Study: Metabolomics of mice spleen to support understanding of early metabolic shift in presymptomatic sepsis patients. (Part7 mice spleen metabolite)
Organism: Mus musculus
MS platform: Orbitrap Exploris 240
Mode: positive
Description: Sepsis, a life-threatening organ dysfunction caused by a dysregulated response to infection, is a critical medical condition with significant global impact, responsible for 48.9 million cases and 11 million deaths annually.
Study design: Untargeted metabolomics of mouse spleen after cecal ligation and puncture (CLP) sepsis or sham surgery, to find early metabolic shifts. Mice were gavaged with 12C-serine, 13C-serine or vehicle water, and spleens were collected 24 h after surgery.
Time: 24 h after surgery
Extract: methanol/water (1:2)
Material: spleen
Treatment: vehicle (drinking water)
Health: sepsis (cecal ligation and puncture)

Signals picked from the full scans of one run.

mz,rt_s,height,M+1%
114.091,86,2.8e5,-
278.128,87,1.1e6,9
221.113,87,9.9e5,-
391.182,87,6.9e5,16
382.182,87,5.6e5,-
205.082,88,1.6e6,7
337.161,88,1.4e6,-
222.097,88,8.2e5,8
162.076,88,3.9e5,-
444.130,88,3.6e5,-
183.074,88,3.1e5,-
276.155,88,2.7e5,-
400.117,88,1.1e6,-
215.995,88,7.5e5,-
514.172,88,4.8e5,-
276.119,88,4.8e5,-
285.053,88,3.6e5,-
399.108,88,3.5e5,-
262.103,88,3.2e5,-
231.134,88,3.0e5,-
330.075,88,2.6e5,-
137.071,89,1.2e6,6
120.066,90,2.0e6,6
204.087,90,1.1e6,8
244.079,90,5.3e5,9
187.071,90,3.7e5,-
138.055,90,9.3e5,8
186.076,90,6.8e5,8
173.042,90,2.4e5,-
168.065,90,2.4e5,-
176.128,91,6.2e5,-
247.042,91,3.0e5,-
224.113,92,1.1e6,-
206.102,92,3.2e5,-
447.068,92,3.2e5,-
546.203,92,2.6e5,27
263.146,93,2.3e6,-
102.055,93,1.4e6,4
205.082,93,8.8e5,-
133.074,93,8.5e5,-
89.964,93,5.2e5,-
194.048,93,4.7e5,-
87.055,93,4.5e5,-
130.086,93,4.5e5,-
235.092,93,4.1e5,-
130.050,93,4.0e5,-
201.632,93,3.4e5,-
252.163,93,3.2e5,-
172.108,93,3.0e5,-
190.132,93,2.5e5,-
218.113,93,2.5e6,9
148.060,93,2.4e6,-
244.165,93,2.4e6,11
203.103,93,2.4e6,9
161.092,93,2.0e6,7
276.192,93,1.5e6,-
200.103,93,1.4e6,8
187.071,93,1.0e6,7
258.109,93,7.8e5,6
375.224,93,7.1e5,-
272.172,93,5.8e5,-
144.102,93,5.3e5,-
250.086,93,5.2e5,-
173.092,93,4.7e5,-
70.065,93,4.3e5,-
162.956,93,4.2e5,-
73.969,93,3.9e5,-
262.103,93,3.9e5,-
129.102,93,3.9e5,-
248.160,93,3.5e5,-
278.128,93,3.2e5,-
259.092,93,3.1e5,-
221.113,93,3.0e5,-
74.060,93,2.9e5,-
143.082,93,2.5e5,-
223.075,93,2.4e5,-
179.048,93,2.4e5,-
248.124,93,2.4e5,-
245.077,93,2.3e5,-
90.055,94,1.3e6,8
244.129,94,7.7e5,10
260.197,95,7.0e5,13
215.016,95,6.8e5,-
156.077,95,4.9e5,-
237.135,95,4.6e5,9
193.064,95,4.7e5,-
126.022,95,3.1e5,-
70.065,95,3.0e5,-
168.032,95,2.6e5,-
224.077,96,2.6e5,12
186.106,97,6.3e5,10
232.091,97,3.0e5,-
277.103,97,2.3e6,11
259.092,97,1.7e6,10
283.169,97,2.7e5,32
223.075,97,2.6e5,-
84.044,99,8.2e5,4
217.118,99,1.2e6,11
288.228,100,8.8e5,15
217.068,100,5.1e5,-
163.060,100,4.8e5,5
188.115,102,2.9e5,15
74.096,102,8.1e5,9
260.172,102,7.0e5,9
89.964,102,5.7e5,-
275.171,102,4.5e5,12
194.048,102,2.9e5,-
248.160,104,2.5e6,10
80.049,105,7.0e5,-
204.147,105,6.9e5,-
116.071,105,4.9e5,-
73.969,105,3.6e5,-
302.067,106,7.4e5,-
147.076,107,1.7e6,5
90.055,107,1.0e6,-
133.061,107,3.4e5,-
72.081,108,1.0e6,-
173.092,108,5.7e5,7
399.144,109,6.1e5,16
402.669,109,4.4e5,40
250.809,109,3.8e5,44
235.119,109,5.6e5,-
353.054,109,2.7e5,-
119.090,110,1.2e6,7
218.011,110,8.6e5,7
289.085,110,7.3e5,-
406.163,110,6.4e5,15
405.155,110,5.9e5,-
693.233,110,3.9e5,-
522.235,110,2.6e5,-
255.098,110,2.4e5,-
204.098,111,1.2e6,8
347.199,111,9.8e5,36
187.071,111,9.7e5,7
290.182,111,9.0e5,9
431.236,111,4.0e5,16
170.045,111,3.1e5,-
226.080,111,3.0e5,-
159.076,111,8.2e5,6
317.193,111,8.1e5,13
199.069,111,7.2e5,-
90.055,111,7.1e5,-
540.835,111,3.8e5,-
145.061,111,3.1e5,-
348.085,111,2.8e5,-
461.283,111,2.4e5,-
473.120,111,2.4e5,-
80.049,112,2.0e6,5
231.145,112,7.9e5,21
287.117,112,5.3e5,-
265.112,113,2.1e6,12
222.112,113,1.1e6,14
289.187,113,1.1e6,13
74.096,113,3.1e5,-
207.098,113,2.1e6,7
245.113,113,9.8e5,9
255.145,113,8.4e5,11
189.087,113,5.9e5,-
256.275,113,3.3e5,-
120.066,113,3.0e5,-
167.091,113,2.8e5,-
214.640,114,8.3e5,17
180.069,114,5.3e5,-
74.060,114,5.0e5,-
417.198,114,4.3e5,19
267.137,114,2.9e5,-
262.122,114,2.5e5,-
89.964,115,4.3e5,-
369.250,115,3.4e5,21
73.969,115,2.9e5,-
305.043,115,2.6e5,-
369.710,115,2.5e5,39
135.085,115,2.3e5,-
284.135,115,3.9e5,-
185.128,115,3.3e5,29
84.044,116,1.2e6,4
114.091,116,2.5e5,-
173.092,117,1.1e6,8
234.108,118,1.9e6,9
276.166,118,1.0e6,10
203.103,118,4.7e5,8
132.958,118,2.9e5,-
375.199,118,2.9e5,-
217.082,118,2.9e5,-
212.113,119,1.1e6,8
205.082,119,4.9e5,-
180.087,119,3.0e5,7
223.148,119,2.9e5,18
187.071,119,2.5e5,-
217.068,120,1.9e6,8
145.050,120,7.7e5,-
163.060,120,3.8e5,-
260.172,120,3.7e5,10
195.086,120,2.6e5,-
74.096,120,2.3e5,-
272.172,120,1.2e6,12
205.101,120,5.7e5,8
235.092,120,3.2e5,-
89.964,121,5.5e5,-
256.090,121,3.7e5,-
